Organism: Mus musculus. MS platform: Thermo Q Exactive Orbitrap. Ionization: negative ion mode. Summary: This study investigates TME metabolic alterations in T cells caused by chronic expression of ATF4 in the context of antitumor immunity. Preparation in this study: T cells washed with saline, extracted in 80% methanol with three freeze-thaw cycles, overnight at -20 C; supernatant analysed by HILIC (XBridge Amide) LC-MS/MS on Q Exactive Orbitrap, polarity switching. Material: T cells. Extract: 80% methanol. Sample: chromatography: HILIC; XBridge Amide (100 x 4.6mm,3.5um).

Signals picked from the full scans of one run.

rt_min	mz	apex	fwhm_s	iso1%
6.67	553.3236	3.7e4	17	-
6.67	697.3333	3.4e4	26	-
6.67	659.3332	3.4e4	14	-
6.67	479.9905	3.4e4	12	-
6.67	231.9527	3.0e4	15	-
6.67	595.4988	3.0e4	15	-
6.67	128.9330	2.9e4	22	-
6.70	694.0039	9.1e4	17	-
6.70	352.9890	7.0e4	19	-
6.70	277.0960	5.2e4	21	-
6.70	176.0465	3.8e4	52	-
6.70	409.3211	3.7e4	19	-
6.70	692.6730	3.7e4	26	-
6.70	836.0138	3.5e4	22	-
6.70	405.9921	3.3e4	17	-
6.70	235.0489	3.0e4	19	-
6.70	447.3185	2.5e4	17	-
6.70	274.4819	2.4e4	12	-
6.73	248.9792	4.5e5	21	-
6.73	328.4842	4.3e5	19	-
6.73	301.9826	4.1e5	19	-
6.73	106.9227	3.5e5	21	-
6.73	108.9198	3.3e5	21	-
6.73	250.9763	3.3e5	19	-
6.73	128.0302	3.0e5	19	-
6.73	246.9821	2.7e5	19	-
6.73	331.4798	2.5e5	21	-
6.73	409.9863	2.2e5	19	-
6.73	184.0382	2.2e5	41	-
6.73	199.9702	2.2e5	22	-
6.73	464.9863	2.1e5	21	33
6.73	91.9669	2.0e5	22	-
6.73	497.6587	1.7e5	19	-
6.73	498.9900	1.6e5	21	-
6.73	407.9895	1.6e5	19	-
6.73	463.9880	1.6e5	22	-
6.73	515.9919	1.4e5	19	38
6.73	80.9751	1.3e5	33	-
6.73	490.4891	1.3e5	21	-
6.73	500.3215	1.2e5	19	-
6.73	411.9832	1.2e5	19	-
6.73	489.4904	1.2e5	21	-
6.73	332.4784	1.2e5	21	-
6.73	491.4879	1.1e5	17	-
6.73	165.0227	1.1e5	22	-
6.73	384.4833	1.1e5	19	-
6.73	166.0641	1.0e5	34	-
6.73	488.4922	1.0e5	22	-
6.73	500.9867	9.9e4	14	-
6.73	252.9734	9.9e4	19	-
6.73	128.0287	9.0e4	24	-
6.73	326.4872	9.0e4	15	-
6.73	146.9670	8.9e4	24	-
6.73	302.9810	8.8e4	19	-
6.73	178.9497	8.2e4	21	-
6.73	694.6708	8.1e4	19	-
6.73	167.0482	7.6e4	22	-
6.73	428.3197	7.0e4	15	-
6.73	693.3385	7.0e4	21	-
6.73	492.4865	6.6e4	17	-
6.73	696.0014	6.4e4	21	-
6.73	200.0478	6.3e4	26	-
6.73	426.3223	6.3e4	19	-
6.73	176.9527	5.9e4	19	-
6.73	443.9896	5.6e4	12	-
6.73	513.9950	5.5e4	19	-
6.73	178.0277	5.0e4	17	-
6.73	836.6815	5.0e4	14	83
6.73	359.9783	5.0e4	9	-
6.73	128.0272	4.9e4	28	-
6.73	481.9879	4.9e4	14	-
6.73	543.4909	4.9e4	14	-
6.73	501.6522	4.6e4	24	-
6.73	514.9938	4.4e4	21	-
6.73	180.0432	4.0e4	31	-
6.73	185.0222	3.5e4	22	-
6.73	304.9774	3.3e4	19	-
6.73	554.6573	3.2e4	15	-
6.73	439.4837	3.0e4	17	-
6.73	152.9960	2.8e4	12	-
6.73	179.0117	2.6e4	17	-
6.73	183.0412	2.4e4	24	-
6.73	443.3248	2.4e4	10	-
6.73	68.9958	2.2e4	24	-
6.73	545.4889	2.0e4	19	-
6.76	74.9403	4.1e5	22	-
6.76	354.9860	3.4e5	22	-
6.76	303.9797	3.3e5	21	-
6.76	462.9891	3.1e5	21	-
6.76	327.4857	2.5e5	19	-
6.76	192.0666	2.4e5	33	-
6.76	151.0400	2.3e5	62	8
6.76	357.9815	2.2e5	21	-
6.76	499.6555	2.1e5	19	-
6.76	461.9905	1.9e5	17	-
6.76	383.4845	1.6e5	21	-
6.76	498.3242	1.4e5	21	-
6.76	358.9800	1.4e5	19	-
6.76	194.0589	1.4e5	21	-
6.76	110.9168	1.2e5	21	-
